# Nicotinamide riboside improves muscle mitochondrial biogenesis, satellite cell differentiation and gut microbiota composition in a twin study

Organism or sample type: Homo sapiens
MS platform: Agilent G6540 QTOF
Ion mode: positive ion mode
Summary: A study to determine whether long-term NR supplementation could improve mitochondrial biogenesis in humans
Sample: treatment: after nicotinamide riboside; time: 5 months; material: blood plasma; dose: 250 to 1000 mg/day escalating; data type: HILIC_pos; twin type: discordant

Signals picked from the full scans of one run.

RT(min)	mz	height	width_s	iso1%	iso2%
8.81	272.234	5.4e2	6	-	-
8.81	162.127	3.7e2	10	-	-
8.82	123.084	7.5e2	13	-	-
8.82	243.289	4.6e2	4	-	-
8.83	177.957	6.9e2	27	-	-
8.83	271.915	4.3e2	15	-	-
8.83	172.956	3.7e2	22	-	-
8.84	208.134	6.2e2	52	-	-
8.84	226.159	5.3e2	6	-	-
8.84	413.267	4.2e2	9	-	-
8.85	204.916	4.5e2	6	-	-
8.86	123.055	6.6e2	20	-	-
8.86	428.335	5.6e2	18	-	-
8.86	193.975	5.1e2	8	-	-
8.86	275.932	3.8e2	8	-	-
8.87	142.098	6.4e2	9	-	-
8.87	419.315	4.9e2	6	-	-
8.88	223.218	4.0e2	4	-	-
8.89	325.202	5.1e2	5	-	-
8.91	336.321	6.3e2	9	-	-
8.91	199.129	6.3e2	11	-	-
8.91	174.954	4.3e2	6	-	-
8.92	364.341	5.7e2	6	-	-
8.92	237.234	4.8e2	9	-	-
8.93	424.363	8.2e2	29	-	-
8.93	322.285	5.6e2	9	-	-
8.93	395.355	4.4e2	10	-	-
8.94	276.196	8.7e2	24	-	-
8.94	336.327	6.5e2	5	-	-
8.94	675.674	4.9e2	23	-	-
8.95	145.076	6.4e2	20	-	-
8.95	614.483	5.6e2	37	-	-
8.95	323.928	4.2e2	3	-	-
8.95	279.158	4.0e2	4	-	-
8.95	377.325	3.7e2	21	-	-
8.96	139.123	9.5e2	13	-	-
8.96	165.111	5.7e2	4	-	-
8.97	340.350	5.3e2	18	-	-
8.97	243.286	4.0e2	12	-	-
8.98	145.985	6.5e2	15	-	-
